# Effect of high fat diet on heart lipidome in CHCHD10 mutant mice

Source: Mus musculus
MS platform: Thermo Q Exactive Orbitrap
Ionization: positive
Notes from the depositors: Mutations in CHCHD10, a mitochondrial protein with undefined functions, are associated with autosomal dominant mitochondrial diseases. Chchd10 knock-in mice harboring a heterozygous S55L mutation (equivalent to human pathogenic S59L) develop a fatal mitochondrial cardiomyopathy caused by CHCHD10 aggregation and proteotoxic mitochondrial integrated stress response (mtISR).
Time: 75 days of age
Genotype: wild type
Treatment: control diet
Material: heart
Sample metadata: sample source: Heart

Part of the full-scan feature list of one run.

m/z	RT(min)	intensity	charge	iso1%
648.628	22.20	3.9e7	1	49
630.617	22.20	2.8e7	1	48
692.618	22.22	8.3e6	1	47
622.613	22.26	8.6e7	1	45
604.602	22.26	7.4e7	1	45
644.594	22.26	2.0e7	1	45
824.654	22.31	7.2e6	1	64
846.291	22.33	1.1e7	1	80
744.591	22.37	4.2e7	1	56
727.565	22.37	3.2e7	1	55
597.487	22.41	1.2e7	1	45
647.502	22.45	5.9e7	1	46
814.669	22.47	7.1e8	1	61
797.643	22.47	1.0e7	1	69
613.570	22.47	6.4e6	1	54
636.628	22.51	5.8e7	1	43
618.617	22.51	4.1e7	1	47
573.487	22.55	3.5e7	1	43
623.502	22.55	1.6e7	1	45
920.309	22.57	6.4e6	1	82
599.503	22.63	7.3e8	1	44
602.511	22.63	1.1e7	-	-
694.633	22.65	9.9e6	1	53
668.617	22.67	1.0e7	1	41
649.516	22.69	9.7e6	1	50
625.518	22.70	6.7e7	1	45
632.633	22.74	3.8e7	1	48
650.643	22.76	5.3e7	1	46
994.328	22.80	6.4e6	1	91
601.517	22.84	1.7e8	1	39
575.503	22.84	6.3e6	-	-
627.533	22.90	2.6e7	1	46
836.731	23.02	6.2e6	1	62
840.666	23.05	1.0e7	1	35
855.682	23.07	2.8e7	1	69
713.549	23.07	2.4e7	1	53
603.440	23.07	1.9e7	1	39
467.315	23.07	1.7e7	1	39
591.440	23.07	1.3e7	1	42
509.362	23.07	1.2e7	1	34
455.315	23.07	1.0e7	-	-
659.502	23.07	9.8e6	1	59
777.616	23.07	8.4e6	1	55
699.534	23.07	7.6e6	1	46
812.653	23.09	2.0e9	1	60
795.627	23.09	1.0e9	1	61
882.731	23.09	4.7e7	1	71
645.487	23.09	2.2e7	1	50
535.377	23.09	1.8e7	1	41
854.702	23.09	1.4e7	-	-
817.608	23.09	1.4e7	1	67
577.424	23.09	1.4e7	1	44
868.715	23.09	1.4e7	1	72
399.252	23.09	1.2e7	1	30
671.502	23.09	1.2e7	1	45
523.377	23.09	1.1e7	1	33
441.299	23.09	9.8e6	1	32
853.680	23.09	9.1e6	-	-
763.600	23.09	7.0e6	1	55
373.236	23.09	6.6e6	1	18
739.565	23.09	6.2e6	1	62
575.408	23.09	6.1e6	1	33
839.664	23.11	2.0e7	-	-
629.549	23.11	6.5e6	-	-
896.746	23.13	1.2e7	1	68
1056.833	23.17	1.2e7	1	69
577.518	23.23	6.6e6	1	40
764.675	23.29	8.2e6	1	53
942.753	23.29	6.2e6	1	68
864.763	23.31	6.4e6	1	58
816.706	23.37	1.4e7	1	58
790.691	23.37	9.9e6	1	58
890.779	23.37	8.7e6	1	60
840.706	23.39	9.4e6	1	56
842.721	23.41	1.6e7	1	60
892.737	23.43	1.6e7	1	68
866.722	23.43	1.3e7	1	62
798.674	23.45	9.2e6	1	60
944.768	23.49	6.3e7	1	68
918.753	23.49	2.7e7	1	65
856.738	23.49	1.8e7	1	62
994.784	23.49	1.6e7	1	78
830.722	23.49	8.9e6	1	63
968.768	23.51	1.7e7	1	69
880.716	23.57	3.4e8	1	64
863.690	23.57	1.2e8	1	62
766.690	23.57	9.4e6	1	49
885.671	23.57	6.9e6	1	67
996.799	23.59	2.4e7	1	72
970.783	23.61	4.9e7	1	69
818.721	23.63	4.0e7	1	55
792.706	23.63	2.0e7	1	61
870.752	23.65	1.4e8	1	63
844.737	23.65	8.2e7	1	62
1022.814	23.65	6.7e6	1	69
896.768	23.67	3.1e8	1	62
901.723	23.67	7.4e6	1	63
894.753	23.69	7.0e7	1	68
980.861	23.69	7.2e6	1	70
868.737	23.71	2.8e7	1	60
946.783	23.73	2.2e8	1	69
920.768	23.73	2.0e8	1	70
951.739	23.73	6.2e6	1	65
925.724	23.75	6.1e6	1	67
858.753	23.77	1.6e7	1	58
832.737	23.77	1.1e7	1	56
806.721	23.77	6.5e6	1	48
972.798	23.81	6.7e7	1	70
998.814	23.81	3.9e7	1	70
884.769	23.81	1.2e7	1	61
927.739	23.83	1.0e7	1	61
1024.830	23.85	7.4e6	1	68
794.721	23.87	3.0e7	1	55
768.705	23.87	8.0e6	1	48
820.737	23.89	8.6e7	1	60
846.753	23.91	2.7e8	1	55
930.846	23.91	1.0e7	1	57
916.831	23.93	6.5e6	1	71
898.783	23.95	1.1e9	1	62
872.768	23.95	7.2e8	1	61
982.877	23.95	3.1e7	1	69
956.861	23.95	2.5e7	1	59
968.862	23.95	2.3e7	1	59
903.739	23.95	1.8e7	1	66
942.846	23.95	1.7e7	1	73
877.724	23.95	1.1e7	1	53
948.799	23.97	3.0e8	1	69
974.814	23.97	6.9e7	1	72
922.783	23.99	4.4e8	1	66
1032.892	23.99	6.5e6	1	78
1006.877	24.01	1.1e7	1	70
953.754	24.01	6.3e6	-	-
992.862	24.03	7.5e6	1	69
1000.829	24.05	2.4e7	1	68
886.784	24.07	3.2e7	1	58
860.768	24.07	2.2e7	1	70
834.753	24.07	1.1e7	1	62
1026.844	24.07	6.9e6	1	80
950.813	24.09	3.0e8	1	67
955.769	24.09	7.7e6	1	77
808.737	24.09	7.3e6	1	56
1034.907	24.09	6.5e6	1	77
924.798	24.11	6.2e8	1	64
976.830	24.11	7.8e7	1	68
912.799	24.11	1.7e7	1	78
929.754	24.11	1.5e7	1	63
1008.892	24.11	1.5e7	1	68
994.876	24.11	1.0e7	1	69
1002.844	24.13	1.5e7	1	72
936.799	24.13	8.0e6	1	58
829.797	24.17	3.1e8	1	54
828.790	24.17	1.9e7	-	-
913.889	24.17	1.1e7	1	73
899.874	24.17	1.0e7	-	-
570.546	24.19	8.0e6	1	30
822.753	24.21	1.1e8	1	56
874.784	24.23	1.6e9	1	62
900.799	24.23	1.6e9	1	65
848.768	24.23	4.8e8	1	58
984.893	24.23	3.7e7	1	79
944.862	24.23	3.3e7	1	66
601.518	24.23	2.3e7	1	44
905.754	24.23	2.1e7	1	69
575.502	24.23	1.2e7	1	42
938.813	24.23	8.0e6	-	-
603.534	24.23	7.9e6	1	49
883.772	24.23	7.5e6	1	68
901.895	24.23	6.7e6	-	-
958.877	24.25	4.1e7	1	63
970.877	24.25	2.7e7	1	72
879.739	24.25	2.0e7	1	56
796.737	24.25	1.9e7	1	50
932.860	24.25	1.8e7	1	53
577.519	24.25	1.1e7	1	36
918.846	24.25	1.0e7	1	75
931.849	24.25	7.4e6	-	-
1011.912	24.25	6.4e6	-	-
926.814	24.33	3.8e8	1	64
1010.908	24.33	9.7e6	-	-
952.829	24.35	2.5e8	1	63
888.799	24.37	5.1e7	1	65
862.784	24.37	3.3e7	1	59
836.768	24.37	1.6e7	1	60
978.845	24.39	8.1e7	1	71
914.815	24.39	4.2e7	1	68
931.770	24.39	1.1e7	1	58
957.784	24.39	7.2e6	1	72
810.753	24.39	6.9e6	1	71
964.830	24.39	6.2e6	-	-
1004.860	24.43	1.9e7	1	69
940.830	24.43	1.0e7	1	66
986.909	24.51	3.6e7	1	68
603.534	24.51	3.2e7	1	41
932.863	24.51	1.2e7	1	59
876.800	24.53	1.6e9	1	62
902.815	24.53	1.5e9	1	63
928.830	24.53	3.9e8	1	65
960.892	24.53	4.6e7	1	69
946.877	24.53	3.6e7	1	73
577.518	24.53	3.4e7	1	42
972.893	24.53	2.7e7	1	65
907.770	24.53	2.0e7	1	55
881.755	24.53	1.9e7	1	50
1012.924	24.53	7.6e6	1	91
998.907	24.53	6.8e6	1	76
850.784	24.55	6.4e8	1	61
934.876	24.55	2.0e7	1	69
920.861	24.55	1.6e7	1	63
551.502	24.55	1.1e7	1	45
908.807	24.57	1.2e7	1	79
824.768	24.59	8.5e7	1	55
882.795	24.59	7.4e6	1	58
714.617	24.61	1.0e7	1	63
933.786	24.61	7.4e6	1	58
855.739	24.61	6.6e6	1	58
954.845	24.65	1.2e8	1	63
980.861	24.67	6.2e7	1	69
910.820	24.67	1.4e7	1	56
916.831	24.69	5.0e7	1	65
890.815	24.69	4.5e7	1	61
1006.877	24.69	2.0e7	1	74
942.846	24.69	1.8e7	1	68
884.804	24.69	7.0e6	1	74
864.800	24.71	1.7e7	1	59
860.805	24.81	1.0e7	1	62
930.846	24.83	3.6e8	1	65
369.351	24.83	2.3e7	-	-
690.617	24.83	1.9e7	1	57
935.800	24.83	1.1e7	1	58
806.568	24.83	1.1e7	-	-
1014.939	24.83	8.3e6	1	75
956.861	24.85	1.2e8	1	68
988.923	24.85	1.4e7	1	58
974.909	24.85	8.3e6	1	67
605.549	24.85	6.9e6	1	41
904.831	24.87	4.9e8	1	63
909.785	24.87	1.3e7	1	50
878.815	24.89	2.3e8	1	59
962.907	24.89	6.4e6	1	63
936.836	24.91	8.0e6	1	74
852.799	24.95	4.3e7	1	59
883.771	24.95	7.9e6	1	51
982.877	24.97	3.0e7	1	67
1008.892	24.97	1.6e7	1	69
944.862	25.01	2.0e7	1	70
970.877	25.01	7.2e6	1	67
370.354	25.01	7.0e6	1	15
938.852	25.01	6.8e6	1	66
912.835	25.01	6.2e6	-	-
666.617	25.03	1.0e7	1	46
918.846	25.08	2.1e7	1	67
892.831	25.08	9.8e6	1	60
862.821	25.16	1.6e7	1	59
888.836	25.16	8.4e6	1	65
958.878	25.18	1.3e8	1	69
984.893	25.18	3.6e7	1	68
836.805	25.18	1.2e7	1	63
963.832	25.18	8.7e6	1	49
932.862	25.20	1.5e8	1	65
937.817	25.20	9.6e6	1	51
906.847	25.24	6.0e7	1	64
880.832	25.26	1.3e7	1	64
1010.908	25.30	7.5e6	1	69
972.893	25.32	8.7e6	1	69
946.878	25.34	1.1e7	1	70
369.351	25.38	1.8e7	1	30
986.909	25.44	3.2e7	1	70
916.868	25.44	6.6e6	1	62
890.852	25.46	6.8e6	1	66
960.894	25.48	4.0e7	1	68
864.837	25.48	8.1e6	1	61
934.878	25.52	1.7e7	1	67
1195.124	25.64	1.0e7	1	89
988.925	25.78	1.1e7	1	72
760.583	27.57	1.9e7	1	45
834.599	27.57	1.6e7	1	54
810.599	27.57	1.4e7	1	53
786.599	27.57	1.2e7	1	52
788.614	27.57	7.6e6	1	48
782.568	27.59	2.4e7	1	48
806.568	27.59	2.1e7	1	50
758.568	27.59	1.8e7	1	49
808.582	27.59	1.1e7	1	48
784.583	27.59	9.3e6	1	43
